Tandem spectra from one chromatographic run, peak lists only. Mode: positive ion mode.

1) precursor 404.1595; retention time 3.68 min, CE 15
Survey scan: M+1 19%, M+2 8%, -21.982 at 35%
+++ [25-100%]: 164.0017 191.9961 192.0563 207.0797 317.0919
++ [5-25%]: 148.0067 165.0094 176.0794 251.0713 271.0867 301.0983 318.0936 404.1587
+ [0-5%]: 175.0734 319.0827

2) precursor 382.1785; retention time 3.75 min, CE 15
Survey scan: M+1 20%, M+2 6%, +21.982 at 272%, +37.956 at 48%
+++ [25-100%]: 126.0251 185.0983
++ [5-25%]: 127.0308 186.1034

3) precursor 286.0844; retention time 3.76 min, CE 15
+++ [25-100%]: 112.0500 114.0545 120.0439 121.0390 123.0787 130.0640 136.0612 167.0377 174.0241 188.0469 197.0246 197.0374 209.8676 209.8746 210.8816 211.8667 224.8330 227.8888 229.8730 253.1182 256.8701 283.8058

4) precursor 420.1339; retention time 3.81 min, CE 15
+++ [25-100%]: 136.0616 141.0118 163.0501 164.0340 186.9486 195.0748 207.9753 212.1219 214.1156 224.0706 235.1173 243.1419 253.8331 258.8281 288.9481 297.9740 300.0847 320.8360 338.1652 366.7660 379.2000 403.6862

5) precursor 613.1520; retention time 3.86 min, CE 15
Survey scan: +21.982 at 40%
+++ [25-100%]: 136.0634 231.0393 231.0437 235.0211
++ [5-25%]: 108.0458 120.0454 124.9630 131.0469 199.0699 244.1669 250.0952 257.0780 288.0693 320.9908 346.6503 355.0679 368.1749 484.1184 523.0539 546.7780 573.8423 598.7178

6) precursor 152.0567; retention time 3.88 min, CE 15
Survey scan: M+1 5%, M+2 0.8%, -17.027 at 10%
+++ [25-100%]: 135.0315 136.6444

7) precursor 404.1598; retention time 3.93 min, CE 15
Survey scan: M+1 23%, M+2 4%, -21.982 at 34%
+++ [25-100%]: 136.0607 148.0092 163.9998 207.0787 245.0948 317.0940 318.0925
++ [5-25%]: 107.0640 144.0101 153.0623 162.0199 165.0097 166.0156 167.0942 191.9964 192.0536 193.0596 207.0834 208.0798 209.0892 301.1031 330.0811

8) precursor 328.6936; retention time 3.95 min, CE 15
+++ [25-100%]: 107.0238 115.0859 124.0096 135.0560 138.9789 141.0204 142.0939 170.9652 175.9983 187.0629 198.0916 203.0431 214.0485 222.0906 237.1292 247.1205 290.8562 295.1568 303.0790 304.6867 313.8028 316.1935

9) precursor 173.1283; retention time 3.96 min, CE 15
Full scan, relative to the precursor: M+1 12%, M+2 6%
+++ [25-100%]: 107.0463 116.0624 124.0093 127.1271 130.0636

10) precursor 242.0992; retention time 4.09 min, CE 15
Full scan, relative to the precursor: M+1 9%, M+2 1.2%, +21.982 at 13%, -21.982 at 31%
+++ [25-100%]: 107.0601 107.9750 113.0366 114.9706 118.0684 123.9603 130.0665 142.0306 144.0790 156.0084 156.8940 165.0485 170.0698 172.0215 175.1191 185.9132 198.1255 199.0527 200.1147 204.8617 212.1207 228.0787

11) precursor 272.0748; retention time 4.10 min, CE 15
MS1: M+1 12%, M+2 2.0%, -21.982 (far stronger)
+++ [25-100%]: 110.0097 114.1012 116.0681 119.0480 138.0569 144.1049 148.0754 153.0662 163.0833 164.0728 169.1008 170.1182 190.8988 191.0438 195.1129 198.0794 212.8887 215.2079 229.8883 230.8805 232.8708 239.1492

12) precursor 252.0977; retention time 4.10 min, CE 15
+++ [25-100%]: 105.0681 107.0488 110.0727 119.0386 120.0527 120.0856 123.0784 130.0655 133.9105 136.0641 137.0675 144.0788 151.1200 162.0765 169.9100 174.9842 178.9037 192.0517 195.1098 201.8871 207.9962 230.9924

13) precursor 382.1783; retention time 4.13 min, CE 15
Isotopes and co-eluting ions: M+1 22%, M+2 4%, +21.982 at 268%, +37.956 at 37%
+++ [25-100%]: 185.0983
++ [5-25%]: 125.0173 126.0249 127.0324 186.1013 187.0937

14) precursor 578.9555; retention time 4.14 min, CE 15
+++ [25-100%]: 102.0557 129.1026 130.0541 327.1220 334.1517 394.1666 436.7147 436.8803 445.7359 459.2373 470.4638 513.2812 519.2690 520.9368 521.9429 549.9356 553.6108 557.2505 559.8780 565.2892 572.9473 576.2685

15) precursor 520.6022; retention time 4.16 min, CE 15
+++ [25-100%]: 141.0696 226.2846 317.0908 404.1624
++ [5-25%]: 140.0676 148.0081 158.9129 163.9993 165.0088 176.1096 191.9941 191.9989 192.9946 194.0582 207.0785 308.1189 401.0973 456.5457 457.1706 476.1364 506.7820 517.1928

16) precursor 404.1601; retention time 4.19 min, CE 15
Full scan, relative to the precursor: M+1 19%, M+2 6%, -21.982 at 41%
+++ [25-100%]: 164.0016 191.9959 207.0801 317.0924
++ [5-25%]: 148.0064 149.0141 165.0089 175.0721 192.0565 193.0012 251.0681 301.0971 318.0963 404.1590

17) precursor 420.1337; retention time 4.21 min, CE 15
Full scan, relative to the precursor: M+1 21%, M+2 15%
+++ [25-100%]: 136.0629 333.0675
++ [5-25%]: 129.1034 137.0653 198.0672 199.0703 207.9689 207.9747 223.0522 225.0451 226.0076 242.0328 243.0824 243.0914 244.1074 256.0142 267.0409 299.0236 315.1096 364.0247 376.9648 376.9742

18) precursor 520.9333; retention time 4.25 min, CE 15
+++ [25-100%]: 136.0633 141.0524 156.0843 184.0753 222.1186 248.1348 273.1160 306.0703 323.1648 333.0483 383.1327 407.2015 416.3446 418.7118 437.2124 447.7549 476.1288 478.0456 491.2997 513.9081 514.2490 515.7355

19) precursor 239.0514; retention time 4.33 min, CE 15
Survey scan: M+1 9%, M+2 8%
+++ [25-100%]: 112.0774 113.9642 122.9053 126.0019 130.9654 132.9021 133.9636 144.0467 149.9029 156.0103 162.0577 162.1050 174.9684 176.1749 196.1021 197.0748 199.0878 209.1178 210.1703 229.7772 229.9857 234.9738

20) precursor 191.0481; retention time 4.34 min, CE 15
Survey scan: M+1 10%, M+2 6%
+++ [25-100%]: 106.0561 107.0491 107.0529 108.0574 117.0563 118.0406 119.0346 120.0789 121.0870 124.0066 130.9091 132.9033 134.8905 135.0637 143.0733 144.0788 147.0337 149.0768 149.1067 150.9467 170.0551 177.1068

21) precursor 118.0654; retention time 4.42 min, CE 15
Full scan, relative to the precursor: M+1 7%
+++ [25-100%]: 118.0654
++ [5-25%]: 110.0751
+ [0-5%]: 115.0414

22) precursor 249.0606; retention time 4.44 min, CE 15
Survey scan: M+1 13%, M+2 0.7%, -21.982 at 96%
+++ [25-100%]: 132.9053 136.0608 249.0616
++ [5-25%]: 104.0491 118.9966 124.0753 128.0529 130.0632 130.0878 130.9140 133.9080 137.9502 144.9170 149.9077 167.9191 170.9259 190.9291 192.0484 204.1014 204.1070 205.9840 208.9477

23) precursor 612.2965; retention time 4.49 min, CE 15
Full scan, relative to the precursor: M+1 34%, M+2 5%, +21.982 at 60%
+++ [25-100%]: 260.1233 335.1708 612.2948
++ [5-25%]: 127.0858 155.0814 157.0986 163.0720 177.0331 181.0999 231.0419 309.1555 353.1856 355.0757
+ [0-5%]: 162.0260 171.1137 238.1205 325.1817 343.1601 353.1786 361.1727 440.2082 568.2751

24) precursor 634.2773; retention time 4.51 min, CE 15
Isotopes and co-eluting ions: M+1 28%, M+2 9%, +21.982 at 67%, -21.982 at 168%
+++ [25-100%]: 634.2789
++ [5-25%]: 136.0613 237.1217 297.9998 341.1890 354.9706 377.0500 431.0458 443.7157 506.0963 533.2361 563.2273 572.4871 577.2529 590.2546 591.2550 610.2867 625.3155
+ [0-5%]: 348.6537 362.0459 446.1978 572.1543

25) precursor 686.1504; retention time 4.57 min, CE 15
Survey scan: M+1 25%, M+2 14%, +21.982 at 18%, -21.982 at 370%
+++ [25-100%]: 315.0800 403.0688 413.0565 459.1297 557.1093 588.1712 686.1511
++ [5-25%]: 259.0136 278.0759 293.0921 316.0808 333.0869 347.0831 429.1222 460.1302 461.1297 476.1225 543.1558 559.1040 570.1559 589.1774 668.1354

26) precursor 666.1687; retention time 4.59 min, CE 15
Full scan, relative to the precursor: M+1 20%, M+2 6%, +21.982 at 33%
+++ [25-100%]: 293.0976 295.0948 438.1559 439.1413 439.1546 537.1340 567.1938 568.1967
++ [5-25%]: 143.0899 231.0434 233.0367 330.0597 437.1457 440.1544 472.7221 538.1285 568.1783 569.1929 636.2710 637.2469 666.1601 666.1708

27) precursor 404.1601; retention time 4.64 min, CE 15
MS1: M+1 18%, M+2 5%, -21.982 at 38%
+++ [25-100%]: 136.0632 317.0916
++ [5-25%]: 119.0351 133.0630 148.0058 164.0040 175.0729 191.9967 192.0572 207.0762 207.0857 220.9171 243.0878 271.0815 271.0894 301.0977 318.0975 319.0900 345.0173 404.1595
+ [0-5%]: 120.0826 165.0076

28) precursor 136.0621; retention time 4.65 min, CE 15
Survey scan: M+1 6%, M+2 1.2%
+++ [25-100%]: 102.0008 109.1499 112.0397 119.0343 136.0651

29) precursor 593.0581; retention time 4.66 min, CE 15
+++ [25-100%]: 129.0989 133.0600 155.0800 169.0974 169.1366 197.1278 243.1078 272.0624 384.2137 401.6936 526.7772 526.9063 537.2490 540.2714 540.3148 540.9229 549.2464 564.0262 568.2870 568.5507 581.2793 584.2989

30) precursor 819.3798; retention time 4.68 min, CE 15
+++ [25-100%]: 819.3801
++ [5-25%]: 795.0469 804.7144 805.0472 809.7045 814.0447
+ [0-5%]: 483.0710 752.3225 759.0341 789.0142 794.6943 794.7190 795.3655 803.3619 804.6846 805.0269 805.4025 810.0209 810.0390 810.0556 810.3733 814.7100

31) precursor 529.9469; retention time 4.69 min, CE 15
+++ [25-100%]: 129.1045 136.0631 155.0843 257.1984 311.1693 339.0136 352.0867 370.2472 459.0359 459.1290 520.3080
++ [5-25%]: 152.0213 201.1433 228.0661 301.1174 370.2411 370.7487 446.0410 446.3260 471.8788 483.8730 515.2581

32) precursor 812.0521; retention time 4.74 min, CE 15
+++ [25-100%]: 136.0620 439.1005 461.0876 462.0861 467.9820 604.7439 755.0356 792.0291 806.3837 807.0379 812.0450
++ [5-25%]: 463.0802 464.0899 557.2258 581.7361 642.9795 645.7478 726.4758 739.6937 765.0482 781.3273 806.7170

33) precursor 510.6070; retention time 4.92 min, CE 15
+++ [25-100%]: 129.1044 136.0591 136.0641 136.0751 143.0808 156.0794 160.0331 181.0994 243.1496 251.0863 264.9005 282.1027 295.1566 335.1709 357.0184 448.2422 468.2621 473.8972 482.2205 499.7779 500.2763 503.7305

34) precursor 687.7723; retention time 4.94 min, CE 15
+++ [25-100%]: 110.0730 209.0911 252.0900 385.0574 459.0329 462.1587 508.7226 508.7361 509.2235 522.7990 577.6997 603.9673 614.7192 614.7340 614.7483 615.2297 642.2852 648.9565 657.7491 658.2517 658.7501 680.2628

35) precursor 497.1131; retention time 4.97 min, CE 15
+++ [25-100%]: 130.0493 136.0622
++ [5-25%]: 131.0443 137.0654 142.0896 148.0392 159.0569 170.0280 177.0333 184.0994 229.0612 231.0474 293.0981 348.0677 437.1518
+ [0-5%]: 162.0217 261.1292 275.0749 326.0490 438.1522

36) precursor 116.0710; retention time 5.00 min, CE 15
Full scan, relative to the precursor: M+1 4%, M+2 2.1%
+++ [25-100%]: 103.0528

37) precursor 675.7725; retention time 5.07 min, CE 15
+++ [25-100%]: 234.9975 538.1995 573.7163 574.2168 646.7582 647.2593
++ [5-25%]: 147.0921 363.0724 467.7089 468.2082 538.6914 538.7020 539.2012 574.2290 574.7184 575.2192 611.2442 611.7466 647.7694
+ [0-5%]: 539.7074 567.2033 602.7277

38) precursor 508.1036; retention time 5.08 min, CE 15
+++ [25-100%]: 136.0619
++ [5-25%]: 120.0796 129.1035 131.0467 137.0723 139.0519 153.0499 181.0985 199.0695 200.9315 212.0036 216.9883 250.0970 296.9581 348.0680 367.6647 403.0696 413.0637 437.1466 461.1270 461.1731 480.8728

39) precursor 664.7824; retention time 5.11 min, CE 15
+++ [25-100%]: 147.0919 635.7692
++ [5-25%]: 148.0948 359.0990 437.1491 438.1537 456.7187 457.2231 636.2700 636.7736

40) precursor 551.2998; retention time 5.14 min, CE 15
+++ [25-100%]: 120.0791 129.1009 136.0616 140.0692 192.1087 216.1740 240.0851 244.0164 303.0925 306.6893 307.1649 320.1520 349.1915 360.0315 433.9226 478.7234 482.0092 503.7921 504.7616 535.5769 536.2372 542.8853

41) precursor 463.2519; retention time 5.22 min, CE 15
+++ [25-100%]: 129.1037 131.0797 136.0742 162.0763 173.0755 177.1041 183.1525 192.0535 234.0650 250.1508 252.0698 252.0757 284.0878 289.1133 296.3032 345.2130 369.1987 372.1585 376.2112 393.2098 408.2185 444.2504

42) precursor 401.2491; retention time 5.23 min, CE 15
+++ [25-100%]: 110.0712 129.1062 136.0628 141.1012 189.9790 196.0435 202.1037 244.0790 252.0379 323.1768 350.1476 388.2891
++ [5-25%]: 150.0585 159.0905 162.0522 225.0811 238.9914 239.9863 285.1282 290.1436 290.1658 313.1452

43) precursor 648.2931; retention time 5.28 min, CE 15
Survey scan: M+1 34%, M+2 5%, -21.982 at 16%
+++ [25-100%]: 494.1960 604.2567 604.2717 648.2940
++ [5-25%]: 127.0896 171.1121 225.7504 327.7599 375.1848 419.1948 498.5526 505.1883 558.9716 590.9731 610.2538 616.3188 617.0463 622.2526 631.8157 632.2805 643.9592 645.3219

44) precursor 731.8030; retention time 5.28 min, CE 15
+++ [25-100%]: 723.2971 723.7931 731.8057
++ [5-25%]: 375.1354 588.3090 674.7864 675.7872 687.2986 687.7942 688.3120 723.2856 724.2907 726.3220 726.4002 726.6514
+ [0-5%]: 401.1046 480.9273 518.1660 665.7816 687.3282 691.3254 698.6251

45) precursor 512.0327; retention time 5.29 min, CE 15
+++ [25-100%]: 110.0727 120.0838 124.0085 127.0873 129.1016 129.9743 155.0789 169.1013 180.9905 183.1470 184.0590 186.1219 217.1389 230.1112 249.0883 318.1569 353.8933 396.2668 410.7324 416.1842 445.0750 509.9073

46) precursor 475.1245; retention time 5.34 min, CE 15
+++ [25-100%]: 304.0707 475.1215
++ [5-25%]: 110.0706 120.0834 177.0618 187.0742 194.0435 195.0644 204.0576 219.0314 247.0203 293.1266 306.0684 338.0993 348.1486 378.1782 399.7340 413.2478 425.1819 426.7256 433.2856 455.7049

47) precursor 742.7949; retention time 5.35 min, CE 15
+++ [25-100%]: 742.7983
++ [5-25%]: 539.7986 550.8052 617.9436 627.8231 659.3354 677.2635 685.2789 685.7731 685.7972 686.2656 689.7754 690.2752 707.3019 713.2759 721.2804 725.7803 726.2752 733.5794 734.2894 734.8052 740.3446

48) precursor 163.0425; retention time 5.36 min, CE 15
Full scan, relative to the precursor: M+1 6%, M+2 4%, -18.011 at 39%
+++ [25-100%]: 122.9681 138.0391 145.0499 150.0245

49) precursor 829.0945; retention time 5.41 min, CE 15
+++ [25-100%]: 829.0844 829.1013
++ [5-25%]: 129.1003 275.1700 298.1758 424.2042 442.2274 474.7463 483.0594 555.4750 576.7985 717.6525 759.3325 770.2960 786.0479 787.0698 794.8570 797.8139 817.5354 820.8464 823.7568 824.4300

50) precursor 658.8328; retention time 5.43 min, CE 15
+++ [25-100%]: 102.0565 129.0984 129.1050 243.0973 254.1085 314.1287 563.2084 658.8351
++ [5-25%]: 101.0714 110.0711 195.0713 311.2066 385.1685 456.2074 524.6403 568.2659 577.7761 591.4917 598.8154 601.9201 634.6041 649.3174

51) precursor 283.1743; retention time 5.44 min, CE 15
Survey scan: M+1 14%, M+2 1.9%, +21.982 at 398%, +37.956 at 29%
+++ [25-100%]: 129.1007 130.0540 156.0657 156.0762 157.0684 159.0896 159.0941 160.0980 165.0646 170.0749 171.0831 172.0872 180.9259 183.1129 184.0880 186.0992 186.1030 200.9058 208.1600 214.0975 218.0736 242.0952

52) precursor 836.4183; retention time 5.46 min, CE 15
+++ [25-100%]: 836.4174
++ [5-25%]: 177.0611 209.9542 401.9974 438.0022 509.8944 657.6500 735.9297 755.3290 768.6449 768.6887 770.9832 771.6593 776.3431 781.6744 783.6005 788.0593 814.8255 816.4297 816.8217 830.7567 832.0594

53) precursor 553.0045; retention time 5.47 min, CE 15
+++ [25-100%]: 136.0773 140.0775 141.1027 207.0821 213.0558 213.0969 217.1194 281.0635 289.9589 293.0507 406.4022 427.1965 444.1730 453.6867 463.2155 467.4843 520.7475 521.7129 534.2519 544.2682 544.6873 549.1256

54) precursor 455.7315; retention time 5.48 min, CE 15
+++ [25-100%]: 129.1012 130.0501 143.1222 173.1286 187.1064 188.1111 189.0152 189.0800 210.1114 211.0712 243.0853 258.8444 287.1763 295.1805 305.7104 312.1326 319.1414 372.1121 378.0744 384.6879 433.7131 451.2216

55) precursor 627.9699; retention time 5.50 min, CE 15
+++ [25-100%]: 129.1039 171.1121 285.1530 321.1558 349.1008 426.2731 438.0288 449.7689 478.1774 502.2293 504.7735 522.3275 552.8694 556.6439 564.2732 571.5357 589.3163 591.2610 595.3002 599.2484 608.4954 614.9425

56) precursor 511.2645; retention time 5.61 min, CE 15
+++ [25-100%]: 110.0704 124.1532 129.1005 166.9660 181.0966 220.9664 237.1338 240.1294 272.1414 284.1245 287.1510 297.7648 318.7920 336.2036 343.6785 423.2268 430.2251 451.2372 455.8680 479.2472 496.7459 500.5138

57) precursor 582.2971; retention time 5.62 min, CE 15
+++ [25-100%]: 110.0723 127.0866 129.1037 169.0951 186.1040 187.1085 203.1005 226.1521 277.1166 284.1622 332.0400 334.6536 369.6933 448.2290 469.7502 474.0444 480.7406 488.2293 510.2707 525.8536 537.2352 559.2833

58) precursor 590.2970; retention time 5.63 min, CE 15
+++ [25-100%]: 110.0707 129.1025 136.0784 140.0699 277.1313 350.6907 394.9096 396.1275 409.9344 445.2271 492.1732 508.2074 517.9290 530.2678 552.7655 553.9534 559.8408 568.2300 571.8805 573.7124 580.7248 583.6337

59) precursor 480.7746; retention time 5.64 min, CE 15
+++ [25-100%]: 110.0707 112.0096 127.0877 129.1012 135.0205 136.0611 139.0872 158.0981 176.0654 178.0659 182.8771 239.1432 249.1042 307.0577 335.0414 347.0482 369.0629 372.8725 413.9047 434.7226 437.1846 479.2489

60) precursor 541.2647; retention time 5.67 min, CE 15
+++ [25-100%]: 104.1033 110.0704 130.0495 136.0601 136.0797 326.0519 327.1621 338.6721 341.1865 350.2008 356.1912 364.4514 368.2910 380.1922 422.2161 438.2246 493.2326 498.2199 519.2573 532.7420 532.7526 541.2659

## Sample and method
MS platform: Waters SYNAPT G2-S
